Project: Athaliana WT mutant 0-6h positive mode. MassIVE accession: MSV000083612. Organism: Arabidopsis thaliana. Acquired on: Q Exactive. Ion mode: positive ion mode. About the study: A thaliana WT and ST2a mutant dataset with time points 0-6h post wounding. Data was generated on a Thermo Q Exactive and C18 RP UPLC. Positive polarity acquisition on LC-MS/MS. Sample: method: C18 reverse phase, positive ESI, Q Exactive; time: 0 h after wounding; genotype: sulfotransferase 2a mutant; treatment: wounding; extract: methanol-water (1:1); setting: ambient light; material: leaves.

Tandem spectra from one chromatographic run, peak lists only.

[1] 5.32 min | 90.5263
56.965=100
58.505=11
65.245=6
67.511=27
70.013=9
76.516=8
79.018=15

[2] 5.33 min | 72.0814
53.039=1
55.019=1
55.055=44
56.050=1
57.058=16
72.081=100

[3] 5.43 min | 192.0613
68.983=24
82.014=17
86.993=32
100.025=44
105.004=29
110.009=8
118.035=9
123.965=7
128.019=100
133.065=3
146.030=15
146.060=4
151.035=6
169.035=8

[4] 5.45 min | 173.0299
60.987=8
78.998=9
80.993=7
90.904=5
97.008=13
99.004=52
104.009=4
122.019=100
131.974=3
132.004=17
145.035=3
149.940=2
150.014=84
173.030=4

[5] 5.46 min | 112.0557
58.961=4
59.931=5
69.070=3
70.066=28
70.942=4
77.017=4
79.997=4
80.035=20
84.056=5
86.942=3
89.002=100
89.040=16
98.008=13
100.025=8

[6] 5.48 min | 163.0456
55.055=3
57.071=4
60.987=3
80.946=2
89.060=3
97.008=4
103.055=13
116.967=2
122.019=8
131.049=10
138.034=10
139.982=2
140.030=100
163.046=34

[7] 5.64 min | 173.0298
60.987=8
78.998=8
80.993=8
89.039=2
90.904=4
97.008=14
99.004=52
104.009=5
122.019=100
132.004=18
145.035=3
149.940=2
150.014=92
173.030=5

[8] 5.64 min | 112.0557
56.965=5
58.961=6
67.055=4
70.041=5
70.066=56
70.942=5
79.997=7
80.035=36
84.056=4
89.002=100
89.040=26
98.008=22
100.025=20
112.059=5

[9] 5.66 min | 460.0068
56.965=23
98.976=100
116.986=33
128.986=3
134.996=9
158.996=14
174.974=3
177.007=8
192.984=3
228.036=6
244.031=4
253.005=4
262.042=15
332.962=21

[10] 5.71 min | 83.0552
50.248=7
54.520=7
54.866=8
55.027=7
56.050=100
61.461=7
67.030=9
69.435=7

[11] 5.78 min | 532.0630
56.965=100
84.960=12
88.937=12
98.976=33
102.953=7
116.986=14
118.948=11
240.073=9
242.052=13
258.083=69
276.094=16
300.094=11
316.089=87
334.099=27

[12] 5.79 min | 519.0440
56.965=19
98.976=100
116.986=41
134.997=10
158.996=12
174.973=4
177.007=8
192.984=4
216.146=8
228.036=8
244.031=6
262.042=15
314.951=5
332.962=29

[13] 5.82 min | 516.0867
180.087=30
194.102=42
196.118=59
240.103=28
242.106=67
256.080=20
260.116=94
274.078=17
274.090=64
292.088=100
300.111=63
312.111=21
318.122=28
436.143=44

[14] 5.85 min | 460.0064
56.965=20
98.976=100
116.986=41
128.986=3
134.997=10
140.002=3
158.996=14
177.007=10
228.036=5
244.032=4
253.005=3
262.042=16
280.053=3
332.962=21

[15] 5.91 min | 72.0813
53.039=1
55.055=45
56.050=1
57.058=16
72.081=100

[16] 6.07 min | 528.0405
56.965=16
97.938=8
98.976=42
116.986=20
130.065=100
134.997=5
158.996=4
213.033=4
231.044=5
289.049=4
305.026=5
332.962=9
342.973=23
360.983=3

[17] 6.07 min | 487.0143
56.965=14
97.938=7
98.976=34
103.055=4
116.986=16
130.065=100
134.997=4
158.996=4
213.033=4
231.044=3
289.049=4
305.027=3
332.962=6
342.973=14

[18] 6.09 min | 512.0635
101.009=11
116.986=6
119.019=10
130.065=100
134.996=6
143.019=10
155.019=4
158.996=10
161.029=7
188.055=3
221.051=3
230.066=4
301.007=3
316.984=6

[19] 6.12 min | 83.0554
51.979=10
52.372=11
53.431=11
56.050=100
60.346=11
74.993=11

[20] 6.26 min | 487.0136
56.965=9
97.938=3
98.976=26
116.986=10
118.065=3
130.065=100
158.060=3
158.997=3
231.044=3
244.097=13
262.107=12
308.113=6
332.961=5
342.973=10

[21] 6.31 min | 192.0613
68.983=20
82.014=13
86.993=34
100.025=43
105.004=29
110.009=11
118.035=12
123.014=4
123.964=10
128.019=100
146.030=14
151.024=3
151.035=8
169.035=7

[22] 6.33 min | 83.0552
50.016=7
56.050=100
65.002=9
67.030=10

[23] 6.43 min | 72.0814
53.039=1
55.055=42
56.050=1
57.058=16
72.081=100

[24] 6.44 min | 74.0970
55.901=1
56.050=11
57.034=4
57.071=3
74.097=100

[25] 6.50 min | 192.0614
68.953=5
68.983=14
82.014=15
86.993=30
100.025=44
105.004=29
110.009=8
118.035=11
123.014=4
123.965=5
128.019=100
146.030=18
151.035=8
169.035=6

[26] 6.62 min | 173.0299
60.987=8
78.998=8
80.993=7
90.904=3
97.008=13
99.004=49
104.009=5
122.019=100
126.998=2
132.004=19
145.035=4
149.940=2
150.014=90
173.030=6

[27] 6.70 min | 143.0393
56.965=8
60.958=18
60.987=28
78.998=37
97.008=55
97.029=22
119.019=7
120.024=100
125.023=32
138.034=11

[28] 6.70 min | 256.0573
56.896=6
56.965=100
100.991=9
110.976=12
128.986=8
144.981=10
146.996=11
165.007=10
166.010=9
190.986=20
191.989=13
208.997=16
210.000=13
248.127=6

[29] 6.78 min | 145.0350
60.987=12
62.930=13
75.027=3
78.998=17
80.993=1
93.037=4
97.008=27
99.004=3
104.009=2
120.024=1
121.966=16
122.019=100
140.030=1
145.035=6

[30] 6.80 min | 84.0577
56.050=14
67.030=3
84.056=100

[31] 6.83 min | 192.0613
68.983=22
82.014=17
86.993=33
100.025=42
105.004=31
110.009=10
118.035=10
123.965=7
128.019=100
140.030=4
146.030=17
146.060=4
151.035=9
169.035=3

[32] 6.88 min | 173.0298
60.987=8
78.998=8
80.993=9
90.904=2
97.008=11
99.004=46
104.009=6
122.019=100
126.998=1
132.004=17
145.035=4
149.940=1
150.014=83
173.030=6

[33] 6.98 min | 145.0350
60.987=18
62.930=22
75.027=4
78.998=18
80.993=2
93.037=4
97.008=22
99.004=3
103.956=2
104.009=4
120.024=1
121.966=28
122.019=100
145.035=5

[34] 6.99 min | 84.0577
51.940=1
56.050=13
66.089=1
67.030=1
84.056=100

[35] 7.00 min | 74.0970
56.050=10
57.034=3
57.071=3
58.066=1
74.097=100

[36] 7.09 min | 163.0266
56.965=52
62.991=14
90.007=14
97.938=15
99.012=36
102.953=9
119.919=5
120.963=5
122.000=8
122.019=7
131.006=31
138.034=8
140.030=100
157.995=6

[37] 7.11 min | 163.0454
56.965=37
57.071=5
62.991=10
90.007=11
97.938=12
99.012=26
102.953=8
120.963=5
122.000=6
122.019=8
131.006=22
138.034=8
140.030=100
163.046=34

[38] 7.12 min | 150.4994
56.965=13
62.991=9
68.953=26
68.983=36
82.014=24
86.993=53
100.025=71
105.004=56
110.009=12
113.964=10
118.035=21
128.019=100
131.920=11
146.030=23

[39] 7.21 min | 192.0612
56.965=4
68.983=19
82.014=14
86.993=35
100.025=44
105.004=33
110.009=11
118.035=12
123.965=6
128.019=100
146.030=17
151.035=10
169.035=6
177.042=12

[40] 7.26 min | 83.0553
52.993=6
56.050=100
67.030=12
78.111=8

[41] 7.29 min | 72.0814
53.039=1
55.019=1
55.055=48
56.050=1
57.058=18
72.081=100

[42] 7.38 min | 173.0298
60.987=9
78.998=8
80.993=10
90.904=4
97.008=11
99.004=47
104.009=7
122.019=100
126.998=2
132.004=18
145.035=6
149.940=2
150.014=83
173.030=9

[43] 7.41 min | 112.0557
56.965=6
69.045=4
70.066=47
71.061=4
79.997=5
80.035=59
80.999=4
84.045=4
84.081=5
89.002=100
89.040=58
98.008=20
100.025=33
112.059=3

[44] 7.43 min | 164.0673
62.991=5
71.991=4
77.006=5
82.014=16
100.025=100
105.037=19
118.035=41
123.040=9
136.045=5
140.030=3
141.033=3
141.051=9
159.061=2
164.070=2

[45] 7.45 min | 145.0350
60.987=17
62.930=33
75.027=6
78.998=18
80.993=2
89.039=3
93.037=6
97.008=25
99.004=3
103.956=3
104.009=2
121.966=38
122.019=100
145.035=5

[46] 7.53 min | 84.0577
56.050=12
57.902=1
84.056=100

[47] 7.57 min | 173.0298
60.987=6
78.998=8
80.993=6
97.008=15
99.004=45
104.009=5
122.019=100
131.086=3
132.004=18
143.086=4
145.035=5
150.014=84
158.109=4
173.030=8

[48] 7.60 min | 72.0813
53.039=1
55.055=43
56.050=1
57.058=15
72.081=100

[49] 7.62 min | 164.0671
62.991=5
71.991=3
77.006=6
82.014=16
91.055=4
100.025=100
105.037=19
118.035=44
123.040=11
136.045=5
136.076=7
140.030=5
141.033=3
141.051=9

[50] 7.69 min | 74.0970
56.050=11
57.034=4
57.071=3
58.066=1
74.097=100

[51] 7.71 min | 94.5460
51.017=4
59.999=2
60.022=4
62.024=19
63.023=9
71.030=100
72.028=46
74.033=2
80.035=6
81.034=2
82.014=4
83.015=6
83.038=14
83.040=3

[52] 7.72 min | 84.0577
56.050=13
67.030=2
84.056=100

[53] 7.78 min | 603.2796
225.102=7
237.102=7
238.110=14
239.117=13
251.118=4
252.125=9
253.097=10
253.133=16
267.112=20
279.113=3
281.128=24
326.126=8
341.149=100
431.183=9

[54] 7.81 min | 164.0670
58.999=1
62.991=2
71.991=2
77.006=3
82.014=14
100.025=100
105.037=10
118.035=39
123.040=11
136.045=5
140.030=3
141.033=2
141.051=10
159.061=2

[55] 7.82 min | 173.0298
60.987=7
78.998=8
80.993=8
90.904=2
97.008=14
99.004=51
104.009=4
122.019=100
126.998=2
132.004=18
145.035=6
150.014=83
173.030=8

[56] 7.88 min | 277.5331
55.055=100
55.935=25
71.991=40
114.037=20
130.037=17
154.968=13
168.984=18
180.042=16
187.983=14
189.020=81
202.992=30
213.923=28
218.015=20
264.003=20

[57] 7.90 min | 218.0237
55.055=88
55.935=50
56.965=86
71.991=26
72.938=14
90.948=19
97.938=18
114.037=14
119.901=24
128.951=47
146.961=30
168.019=19
176.972=100
194.982=36

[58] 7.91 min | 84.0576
56.050=14
67.030=2
71.058=1
80.993=1
84.056=100

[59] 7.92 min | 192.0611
56.965=4
68.953=6
68.983=20
82.014=13
86.993=32
100.025=37
105.004=28
110.009=10
118.035=9
123.014=3
128.019=100
146.030=14
151.035=10
169.034=6

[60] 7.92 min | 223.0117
55.055=6
56.965=4
71.991=13
114.037=25
119.053=4
140.959=2
156.974=2
158.970=13
174.985=8
176.980=100
178.035=6
181.986=4
194.991=10
199.996=38

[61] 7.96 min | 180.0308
55.055=4
56.965=100
71.991=6
73.987=6
97.992=19
114.037=7
116.002=15
116.033=6
134.012=7
139.018=2

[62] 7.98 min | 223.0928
55.055=2
56.965=2
71.991=3
114.038=5
149.023=2
156.974=2
158.970=8
163.112=1
174.985=10
176.981=100
178.036=1
181.986=5
194.991=15
199.996=42

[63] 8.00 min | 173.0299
60.987=8
78.998=9
80.993=8
90.904=3
97.008=13
99.004=46
104.009=5
122.019=100
126.998=1
132.004=18
145.035=7
149.940=2
150.014=86
173.030=9

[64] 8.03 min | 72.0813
53.039=1
55.055=45
56.050=1
57.058=16
72.081=100

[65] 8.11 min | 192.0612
68.953=5
68.983=19
82.014=13
86.993=27
100.025=45
105.004=35
105.070=5
110.009=9
118.035=12
123.040=4
128.019=100
146.030=15
151.035=14
169.035=5

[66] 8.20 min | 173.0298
60.987=9
78.998=9
80.993=9
90.904=3
97.008=11
99.004=49
104.009=6
122.019=100
126.998=2
132.004=19
145.035=6
149.941=2
150.014=85
173.030=8

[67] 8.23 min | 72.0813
53.039=1
55.019=1
55.055=45
56.050=1
57.058=15
72.081=100

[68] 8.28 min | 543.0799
56.965=31
98.976=100
116.986=41
134.997=9
140.002=4
158.996=10
177.007=4
270.083=4
286.078=25
304.089=28
314.951=3
327.104=4
332.962=22
355.978=3

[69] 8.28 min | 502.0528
56.965=31
98.976=100
116.986=40
128.986=3
134.997=10
140.002=4
158.996=12
177.007=7
228.072=4
253.005=3
286.078=23
304.089=29
327.105=3
332.962=19

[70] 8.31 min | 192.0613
56.965=5
68.953=10
68.983=18
82.014=14
86.993=32
100.025=41
105.004=31
110.009=10
118.035=10
123.964=4
128.019=100
146.030=15
151.035=13
169.035=5

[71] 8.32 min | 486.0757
101.009=57
116.986=31
119.019=72
131.019=20
134.996=35
143.019=53
158.996=57
161.029=27
177.007=20
230.106=21
262.078=15
270.100=100
288.111=35
316.984=20

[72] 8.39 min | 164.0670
58.999=1
62.991=1
77.006=1
82.014=15
100.025=100
105.037=5
118.035=44
123.040=13
136.045=6
140.030=3
141.033=3
141.051=9
159.061=2

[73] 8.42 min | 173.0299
60.987=9
78.998=9
80.993=10
90.904=3
97.008=12
99.004=53
104.009=5
122.019=100
126.998=1
132.004=19
145.035=7
149.940=2
150.014=84
173.030=9

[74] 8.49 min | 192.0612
64.928=3
68.953=5
68.983=19
82.014=13
86.993=32
100.025=42
105.004=30
110.009=8
118.035=13
123.014=4
123.965=5
128.019=100
146.030=18
151.035=16

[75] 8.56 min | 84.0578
56.050=17
57.911=1
67.030=1
84.056=100

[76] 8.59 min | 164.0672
58.998=2
77.006=1
82.014=16
91.055=1
100.025=100
105.037=4
118.035=41
123.041=14
136.046=5
140.030=3
141.033=3
141.051=9
159.061=2

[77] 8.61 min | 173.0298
60.987=8
78.998=9
80.993=8
90.904=4
97.008=14
99.004=52
104.009=5
122.019=100
126.998=1
132.004=16
145.035=7
149.940=2
150.014=84
173.030=10

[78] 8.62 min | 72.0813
53.039=1
55.055=42
56.050=1
57.058=18
72.081=100

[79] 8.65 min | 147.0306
55.055=3
56.058=4
60.987=12
61.011=3
64.928=35
78.998=11
97.008=15
99.004=3
106.005=2
122.019=5
123.965=33
124.015=100
142.025=9
147.031=13

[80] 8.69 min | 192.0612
53.003=2
65.006=5
67.055=4
68.983=2
69.071=100
71.991=24
82.014=1
84.081=3
86.006=2
86.993=2
100.025=2
128.019=4
128.053=75
133.068=16

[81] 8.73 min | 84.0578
56.050=22
67.030=2
76.908=1
84.056=100

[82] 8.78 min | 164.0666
58.999=1
82.014=17
91.055=1
98.097=1
100.025=100
105.037=5
118.035=42
118.065=1
123.041=14
136.045=5
140.030=3
141.033=2
141.051=10
159.062=2

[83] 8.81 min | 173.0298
60.987=10
78.998=8
80.993=10
90.904=3
97.008=11
99.004=45
104.009=6
122.019=100
126.998=1
132.004=20
145.035=7
149.940=1
150.014=83
173.030=10

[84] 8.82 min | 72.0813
53.039=1
55.019=1
55.055=43
56.050=1
57.058=17
72.081=100

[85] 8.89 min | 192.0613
68.953=7
68.983=20
69.070=11
82.014=16
86.993=36
100.025=43
105.004=28
110.009=11
118.035=10
123.965=4
128.019=100
128.053=11
146.030=21
151.035=16

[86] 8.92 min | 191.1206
80.946=15
105.963=8
108.904=22
116.966=20
122.019=14
138.034=14
139.982=13
140.030=100
150.014=19
163.046=7
163.142=13
167.977=13
168.025=70
169.035=8

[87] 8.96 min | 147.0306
55.055=3
56.058=4
60.987=12
64.928=36
78.998=12
91.055=2
97.008=19
99.004=3
105.954=2
122.019=4
123.965=31
124.015=100
142.025=11
147.031=11

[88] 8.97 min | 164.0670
58.999=2
82.014=15
91.055=1
100.025=100
105.037=4
118.035=41
123.040=15
136.046=5
140.030=3
141.033=2
141.051=12
159.061=2

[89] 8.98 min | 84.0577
56.050=18
67.030=3
76.004=1
81.934=1
84.056=100

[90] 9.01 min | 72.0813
53.039=1
55.019=1
55.055=39
56.050=1
57.058=14
72.081=100

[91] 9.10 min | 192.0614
68.953=7
68.983=17
69.070=4
82.014=11
86.993=29
100.025=38
105.004=29
110.009=10
118.035=11
123.014=4
123.040=4
128.019=100
146.030=17
151.035=17
